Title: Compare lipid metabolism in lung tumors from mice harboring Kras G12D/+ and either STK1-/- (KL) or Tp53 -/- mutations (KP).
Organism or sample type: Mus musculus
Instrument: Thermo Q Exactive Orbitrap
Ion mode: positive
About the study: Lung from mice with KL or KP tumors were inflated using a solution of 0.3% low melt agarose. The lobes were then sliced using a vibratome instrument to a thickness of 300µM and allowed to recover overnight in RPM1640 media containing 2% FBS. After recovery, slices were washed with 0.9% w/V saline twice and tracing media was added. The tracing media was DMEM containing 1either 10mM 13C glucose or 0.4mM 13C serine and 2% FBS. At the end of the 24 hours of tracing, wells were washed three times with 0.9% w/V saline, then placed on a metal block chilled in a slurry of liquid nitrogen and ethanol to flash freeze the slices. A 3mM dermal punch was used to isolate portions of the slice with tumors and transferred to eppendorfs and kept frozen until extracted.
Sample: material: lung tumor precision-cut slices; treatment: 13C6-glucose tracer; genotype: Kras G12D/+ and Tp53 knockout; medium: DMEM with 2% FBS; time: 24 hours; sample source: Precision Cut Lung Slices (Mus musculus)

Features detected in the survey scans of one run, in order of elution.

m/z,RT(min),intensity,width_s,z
678.658,14.49,8.7e5,5,-
643.598,14.50,7.7e6,8,1
608.561,14.50,6.2e6,7,1
623.561,14.50,1.3e6,7,1
645.543,14.51,2.1e6,7,1
846.294,14.51,1.5e6,6,1
852.648,14.52,6.7e6,8,1
690.604,14.52,4.9e6,7,1
961.796,14.52,3.1e6,15,1
632.635,14.52,2.5e6,10,1
956.847,14.52,1.7e6,20,1
693.613,14.52,1.6e6,14,1
945.719,14.52,9.1e5,22,-
844.735,14.53,8.1e6,11,1
581.551,14.53,7.2e6,7,1
958.787,14.53,2.6e6,15,1
603.534,14.53,1.6e6,12,1
673.579,14.53,1.2e6,18,1
563.540,14.54,7.2e6,7,1
978.761,14.54,1.0e6,22,1
1025.828,14.54,1.0e6,20,1
959.826,14.54,9.3e5,24,-
1010.911,14.54,9.2e5,41,-
584.561,14.54,7.9e5,9,-
886.777,14.55,2.3e6,21,-
654.567,14.55,1.2e6,6,-
648.594,14.57,4.4e6,6,1
831.723,14.57,6.2e6,12,-
833.730,14.57,1.3e6,11,-
980.767,14.57,1.1e6,16,-
1651.083,14.57,1.1e6,7,1
672.627,14.58,2.5e6,8,1
655.567,14.58,1.8e6,15,-
854.760,14.58,1.3e6,16,-
873.751,14.58,1.3e6,9,-
656.664,14.58,1.1e6,6,1
899.714,14.59,2.3e6,7,-
640.642,14.59,1.0e6,5,-
646.577,14.60,6.4e6,6,1
694.671,14.60,3.4e6,6,1
855.731,14.60,2.2e6,13,-
901.722,14.60,1.8e6,7,-
658.611,14.60,1.4e6,6,1
629.551,14.61,3.1e6,6,1
958.823,14.61,1.5e6,17,-
897.706,14.62,5.2e6,9,1
856.735,14.63,1.1e6,12,1
902.726,14.63,9.7e5,7,-
672.593,14.64,5.2e6,7,1
631.566,14.64,3.9e6,16,-
1000.813,14.64,2.9e6,13,-
810.792,14.65,1.3e6,17,-
632.570,14.66,1.6e6,17,1
832.680,14.66,8.2e5,12,-
666.604,14.67,5.7e6,10,1
977.758,14.67,1.3e6,20,-
1001.816,14.67,1.2e6,12,1
906.790,14.68,4.8e6,20,1
918.745,14.68,2.4e6,21,1
1414.976,14.68,1.5e6,9,1
924.724,14.68,1.3e6,10,1
873.706,14.69,6.5e6,12,1
662.645,14.69,4.9e6,7,1
1397.950,14.69,1.2e6,9,-
879.726,14.69,1.2e6,13,-
835.689,14.69,8.4e5,7,-
644.634,14.70,4.1e6,6,1
954.822,14.70,1.6e6,15,-
622.577,14.70,9.1e5,15,-
923.723,14.70,2.2e6,10,-
931.805,14.70,9.0e5,15,-
907.755,14.71,3.3e6,17,-
881.758,14.71,3.0e6,18,1
1498.411,14.71,1.5e6,13,1
1398.953,14.72,1.1e6,10,-
669.614,14.73,1.7e6,13,-
940.808,14.73,1.4e6,16,-
953.758,14.73,1.3e6,16,-
1503.409,14.73,7.9e5,13,1
927.821,14.74,8.3e6,19,-
896.709,14.74,3.4e6,17,-
703.575,14.75,1.4e6,8,1
861.732,14.75,9.0e5,16,-
634.576,14.75,8.4e5,14,-
903.741,14.76,8.3e6,17,-
919.716,14.76,2.4e6,16,-
943.816,14.76,8.5e5,16,-
906.751,14.77,6.6e6,14,-
928.825,14.77,2.9e6,20,-
601.520,14.77,1.5e6,17,1
1502.409,14.77,1.4e6,12,-
908.758,14.77,1.4e6,10,-
866.791,14.77,9.5e5,17,-
648.593,14.78,3.5e6,6,1
922.725,14.78,1.6e6,17,-
607.567,14.78,1.3e6,20,-
589.556,14.78,1.0e6,12,1
864.784,14.79,8.7e6,19,-
861.774,14.79,8.5e6,19,-
904.805,14.79,6.4e6,20,-
624.593,14.79,2.8e6,11,1
853.748,14.79,2.3e6,16,-
676.660,14.80,7.8e6,7,1
821.662,14.80,1.0e6,10,-
680.583,14.82,3.2e6,7,1
855.778,14.82,1.4e6,12,-
1659.089,14.82,1.0e6,8,1
661.669,14.82,8.1e5,5,-
828.739,14.83,3.9e6,7,-
828.685,14.83,1.6e6,13,-
853.858,14.83,9.7e5,18,-
578.523,14.83,9.6e5,13,-
683.592,14.83,8.9e5,8,-
865.788,14.84,2.9e6,20,-
872.746,14.84,8.7e5,3,-
868.731,14.84,4.8e6,11,1
850.763,14.84,4.0e6,7,1
862.711,14.84,3.1e6,7,1
846.835,14.84,2.6e6,16,-
848.841,14.84,2.0e6,17,-
832.752,14.84,1.2e6,5,-
660.666,14.84,1.2e6,6,-
980.279,14.85,5.9e6,6,1
940.739,14.85,5.8e6,10,1
934.786,14.85,4.1e6,23,1
862.777,14.85,3.8e6,19,-
829.742,14.85,2.5e6,5,1
938.799,14.85,2.3e6,22,-
858.694,14.85,1.2e6,11,1
879.793,14.85,1.1e6,12,-
526.482,14.85,1.0e6,13,-
852.854,14.85,9.3e5,14,-
678.677,14.85,8.7e5,4,-
843.825,14.86,4.1e6,15,1
984.277,14.86,1.4e6,5,1
876.785,14.87,6.4e6,14,1
828.714,14.87,2.3e6,15,-
890.725,14.87,1.9e6,9,1
878.762,14.87,1.8e6,16,1
758.570,14.87,1.6e6,41,-
801.685,14.87,1.1e6,8,-
838.808,14.88,5.8e6,18,-
937.796,14.88,3.7e6,19,-
851.852,14.88,1.9e6,14,-
885.813,14.88,1.7e6,18,-
883.810,14.89,1.4e6,12,-
1000.832,14.89,1.3e6,20,-
1440.992,14.90,5.7e6,6,1
1423.965,14.90,3.6e6,8,1
1446.951,14.90,1.5e6,6,1
929.779,14.90,1.5e6,13,-
843.685,14.90,9.8e5,14,-
830.781,14.91,8.0e6,18,-
839.811,14.91,7.4e6,16,1
950.811,14.91,6.8e6,81,-
847.838,14.91,3.9e6,16,-
852.745,14.91,3.8e6,16,-
552.498,14.91,2.8e6,20,-
849.845,14.91,2.7e6,16,1
884.808,14.91,1.5e6,21,-
692.619,14.91,1.5e6,9,1
580.529,14.91,1.4e6,16,-
1631.491,14.91,1.3e6,14,-
845.832,14.91,3.9e6,19,-
573.488,14.91,2.8e6,8,1
830.700,14.91,2.1e6,11,-
1022.818,14.91,1.6e6,22,-
804.685,14.91,1.4e6,8,-
939.800,14.91,1.3e6,13,-
881.801,14.91,1.3e6,17,-
1634.501,14.91,1.1e6,12,-
523.472,14.91,1.0e6,11,-
1076.917,14.91,9.3e5,14,-
1445.947,14.92,1.7e6,7,-
583.508,14.92,1.2e6,14,1
715.347,14.92,9.5e5,13,1
1635.088,14.93,1.4e6,9,1
553.501,14.93,1.3e6,15,-
674.608,14.93,9.9e5,6,-
638.644,14.94,6.8e6,6,1
832.734,14.94,1.9e6,9,1
878.790,14.94,1.5e6,8,-
1075.914,14.94,1.3e6,20,-
937.582,14.94,1.1e6,8,-
907.756,14.94,1.0e6,2,-
928.775,14.95,2.9e6,16,-
1023.821,14.95,1.2e6,5,-
831.703,14.95,1.1e6,7,-
1705.508,14.95,8.7e5,7,-
880.797,14.95,8.1e5,19,-
931.754,14.96,1.3e6,12,-
647.504,14.96,9.1e5,8,-
704.634,14.96,8.4e5,11,-
1515.007,14.97,1.9e6,6,-
918.703,14.97,1.7e6,21,-
1707.519,14.97,8.9e5,17,1
1001.830,14.98,1.5e6,12,-
1497.981,14.98,1.2e6,7,-
901.727,14.99,8.4e6,27,1
865.713,14.99,2.1e6,7,-
682.670,14.99,8.2e5,6,-
648.507,14.99,8.1e5,4,-
905.738,15.00,8.3e6,24,-
1516.010,15.00,1.7e6,6,1
924.864,15.00,8.6e5,21,-
883.772,15.00,8.2e5,4,-
847.744,15.01,6.3e6,9,1
1498.984,15.01,1.2e6,7,1
1661.104,15.01,8.5e5,4,-
917.699,15.02,2.4e6,18,-
921.713,15.02,2.4e6,26,-
921.854,15.02,2.0e6,17,-
912.874,15.02,8.4e5,23,1
706.598,15.03,3.0e6,6,1
626.514,15.03,1.1e6,21,-
851.758,15.04,2.4e6,8,-
942.806,15.04,8.9e5,25,-
922.717,15.05,7.9e5,6,-
919.847,15.05,2.1e6,21,-
922.856,15.05,1.3e6,18,-
664.661,15.05,9.4e5,6,-
1458.377,15.05,8.9e5,9,-
908.810,15.06,8.5e6,19,-
920.710,15.06,4.5e6,40,-
856.715,15.06,1.0e6,13,-
1556.386,15.06,1.0e6,6,1
657.718,15.06,9.1e5,6,-
1778.520,15.06,8.7e5,13,-
906.804,15.07,6.7e6,19,-
658.671,15.07,4.3e6,7,1
1529.382,15.07,1.8e6,4,-
660.728,15.07,1.8e6,5,-
929.778,15.07,9.4e5,3,-
624.507,15.07,9.1e5,10,-
925.867,15.07,9.0e5,15,-
672.627,15.08,8.0e6,7,1
668.705,15.08,5.4e6,6,1
662.685,15.08,4.7e6,6,1
646.681,15.08,4.6e6,7,1
648.688,15.08,4.4e6,6,1
640.661,15.08,3.4e6,7,1
614.623,15.08,3.4e6,6,1
660.678,15.08,3.1e6,6,1
914.830,15.08,3.1e6,17,-
652.701,15.08,2.8e6,6,1
672.719,15.08,2.2e6,7,1
680.745,15.08,1.7e6,7,1
920.851,15.08,1.6e6,15,-
1554.375,15.08,1.6e6,8,-
1322.265,15.08,1.6e6,5,1
1477.348,15.08,8.3e5,5,1
664.692,15.09,6.2e6,6,1
1300.283,15.09,4.5e6,5,1
644.675,15.09,3.7e6,7,-
915.834,15.09,3.1e6,18,-
645.678,15.09,2.6e6,5,-
917.840,15.09,2.4e6,18,-
676.732,15.09,2.3e6,6,1
923.860,15.09,1.5e6,15,-
1491.007,15.09,1.4e6,9,1
658.721,15.09,1.3e6,7,-
662.734,15.09,1.3e6,5,1
659.724,15.09,9.7e5,5,-
1532.393,15.10,2.7e6,6,1
709.693,15.10,1.6e6,5,1
623.504,15.10,1.4e6,14,-
1530.385,15.10,1.4e6,5,1
797.663,15.10,1.1e6,13,1
1480.359,15.10,9.1e5,6,1
1305.300,15.10,8.8e5,4,1
1555.378,15.11,1.9e6,6,-
608.634,15.11,1.3e6,5,1
682.752,15.11,1.1e6,6,-
1473.974,15.11,1.9e6,10,-
918.844,15.11,1.7e6,16,-
656.714,15.11,1.1e6,9,-
910.817,15.12,7.8e6,19,-
916.837,15.12,1.7e6,16,-
969.765,15.12,1.0e6,16,-
930.794,15.13,1.1e6,18,-
1474.982,15.14,1.1e6,10,-
841.716,15.15,1.5e6,3,-
556.530,15.16,5.4e6,7,1
855.726,15.16,1.1e6,12,-
852.715,15.17,1.3e6,7,-
873.750,15.17,1.1e6,12,-
554.514,15.18,3.9e6,28,-
850.708,15.18,3.0e6,10,-
1471.963,15.18,3.0e6,8,1
698.642,15.18,1.7e6,8,1
929.792,15.18,1.4e6,9,-
1634.500,15.19,8.6e5,12,1
583.566,15.20,1.9e6,7,-
830.664,15.21,7.3e6,8,1
851.711,15.21,2.2e6,12,-
941.802,15.21,1.4e6,25,-
849.705,15.22,5.8e6,11,-
847.698,15.22,5.1e6,12,1
555.517,15.22,1.4e6,27,-
1704.503,15.22,1.0e6,18,-
1350.373,15.23,3.0e6,9,1
809.780,15.23,2.5e6,19,-
981.863,15.23,1.0e6,27,-
1627.476,15.23,8.2e5,14,1
1630.487,15.24,1.5e6,10,1
978.846,15.24,9.6e5,27,-
552.507,15.24,8.5e5,32,-
921.312,15.24,8.1e5,7,-
716.634,15.25,6.1e6,15,1
828.714,15.25,2.7e6,15,-
634.652,15.25,2.3e6,6,-
778.744,15.25,2.2e6,30,-
694.598,15.25,1.6e6,8,-
635.654,15.25,1.5e6,5,1
843.686,15.25,1.4e6,10,-
1703.114,15.25,1.2e6,7,1
1416.991,15.25,9.2e5,13,-
808.776,15.25,4.3e6,21,-
976.834,15.25,1.5e6,12,-
550.491,15.25,1.5e6,13,-
551.504,15.26,3.0e6,32,-
920.311,15.26,1.1e6,5,-
695.602,15.27,8.6e5,8,-
880.777,15.28,1.2e6,12,1
1399.965,15.28,8.3e5,12,1
827.710,15.29,4.6e6,14,-
934.786,15.29,4.4e6,15,1
549.488,15.29,3.5e6,16,-
937.796,15.30,3.4e6,16,-
645.613,15.30,1.1e6,7,-
642.603,15.31,5.4e6,7,1
610.576,15.31,1.5e6,6,1
977.838,15.31,1.2e6,21,-
1417.995,15.31,9.2e5,10,-
885.774,15.31,8.7e5,19,-
607.566,15.32,8.1e6,7,1
873.715,15.32,7.0e6,16,-
875.721,15.32,4.6e6,16,1
956.767,15.32,1.3e6,33,-
609.524,15.32,1.1e6,22,-
647.459,15.33,2.1e6,6,1
865.765,15.34,2.4e6,21,-
779.747,15.34,1.4e6,24,-
940.809,15.34,8.8e5,14,-
920.751,15.34,8.5e5,5,-
919.716,15.35,1.2e6,15,-
957.770,15.35,8.1e5,21,-
903.742,15.36,4.5e6,19,-
874.718,15.36,2.9e6,15,-
921.693,15.36,1.4e6,9,-
537.524,15.37,4.5e6,21,1
887.747,15.37,4.5e6,19,-
781.460,15.37,1.9e6,6,1
980.865,15.37,9.8e5,22,-
908.758,15.37,9.2e5,18,-
981.608,15.37,8.9e5,10,1
881.759,15.38,2.3e6,20,-
866.767,15.38,1.6e6,19,-
905.778,15.38,1.4e6,15,-
605.550,15.38,1.2e6,9,-
832.773,15.38,9.8e5,17,-
1662.086,15.38,9.5e5,9,-
565.556,15.39,6.0e6,6,1
583.566,15.39,5.0e6,6,1
1679.114,15.39,2.0e6,8,1
922.699,15.39,9.9e5,12,-
879.812,15.40,3.2e6,19,1
955.851,15.40,1.8e6,25,1
1023.821,15.40,8.2e5,13,-
600.593,15.41,5.0e6,7,1
888.750,15.41,3.1e6,19,-
904.775,15.41,2.1e6,17,-
656.582,15.41,1.3e6,8,1
952.777,15.42,4.9e6,14,-
907.755,15.42,2.7e6,18,-
603.535,15.42,1.3e6,26,1
1655.114,15.42,1.1e6,13,1
626.523,15.43,8.2e5,10,-
954.848,15.44,2.6e6,28,-
1475.997,15.44,1.7e6,8,1
957.859,15.44,1.5e6,24,1
932.806,15.44,1.3e6,20,-
1497.978,15.44,8.3e5,8,1
1493.023,15.45,2.4e6,9,1
1448.966,15.45,1.4e6,9,-
889.754,15.45,1.1e6,16,-
944.761,15.46,6.8e6,13,1
674.642,15.46,2.3e6,6,-
847.755,15.46,2.2e6,12,-
625.519,15.46,1.7e6,13,-
947.709,15.46,1.4e6,11,1
702.676,15.46,1.1e6,8,-
861.730,15.46,8.9e5,7,-
786.743,15.46,8.3e6,12,-
1425.981,15.46,3.0e6,13,1
720.614,15.46,1.9e6,6,-
573.488,15.46,1.5e6,10,1
682.761,15.46,1.4e6,6,1
668.619,15.46,1.2e6,11,1
953.779,15.47,3.6e6,13,1
